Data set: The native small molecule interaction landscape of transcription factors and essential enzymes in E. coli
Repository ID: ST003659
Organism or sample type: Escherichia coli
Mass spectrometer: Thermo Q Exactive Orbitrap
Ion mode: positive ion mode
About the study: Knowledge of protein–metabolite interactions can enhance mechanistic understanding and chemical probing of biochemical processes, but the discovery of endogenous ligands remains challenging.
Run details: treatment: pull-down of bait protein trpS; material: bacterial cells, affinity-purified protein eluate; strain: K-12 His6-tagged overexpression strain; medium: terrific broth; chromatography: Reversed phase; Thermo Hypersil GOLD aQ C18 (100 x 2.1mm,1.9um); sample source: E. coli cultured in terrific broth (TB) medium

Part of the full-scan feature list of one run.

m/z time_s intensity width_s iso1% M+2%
186.003 9 2.5e4 10 - -
336.158 11 3.6e4 9 - -
323.172 13 3.5e4 13 - -
162.906 13 3.5e4 23 - -
146.010 17 3.0e4 12 - -
237.865 17 2.6e4 8 - -
380.873 18 4.4e4 14 - -
162.148 21 3.6e4 18 - -
245.093 21 3.4e4 13 - -
146.925 21 2.9e4 6 - -
296.917 25 3.4e4 9 - -
262.882 26 4.2e4 14 - -
265.139 29 5.9e4 13 - -
222.962 29 4.5e4 28 - -
327.160 29 4.3e4 9 - -
457.098 30 4.6e4 12 - -
224.257 31 3.1e4 42 - -
280.087 32 4.2e4 8 - -
162.148 34 3.5e4 19 - -
214.034 39 4.0e4 19 - -
196.070 40 4.0e4 19 - -
375.139 40 3.4e4 15 - -
297.212 41 7.7e4 24 - -
217.053 41 3.5e4 10 - -
359.144 43 5.9e4 5 - -
187.113 44 5.2e4 6 - -
443.973 44 4.4e4 26 - -
142.016 44 3.8e4 10 - -
415.131 44 3.6e4 13 - -
246.077 44 3.6e4 17 - -
352.032 44 3.1e4 13 - -
117.986 44 2.8e4 8 - -
133.974 44 2.6e4 19 - -
302.034 45 3.7e4 8 - -
219.066 47 3.1e4 8 - -
258.223 48 5.2e4 17 - -
392.025 48 3.7e4 13 - -
350.158 48 3.5e4 21 - -
129.957 48 2.7e4 10 - -
436.014 49 2.8e4 21 - -
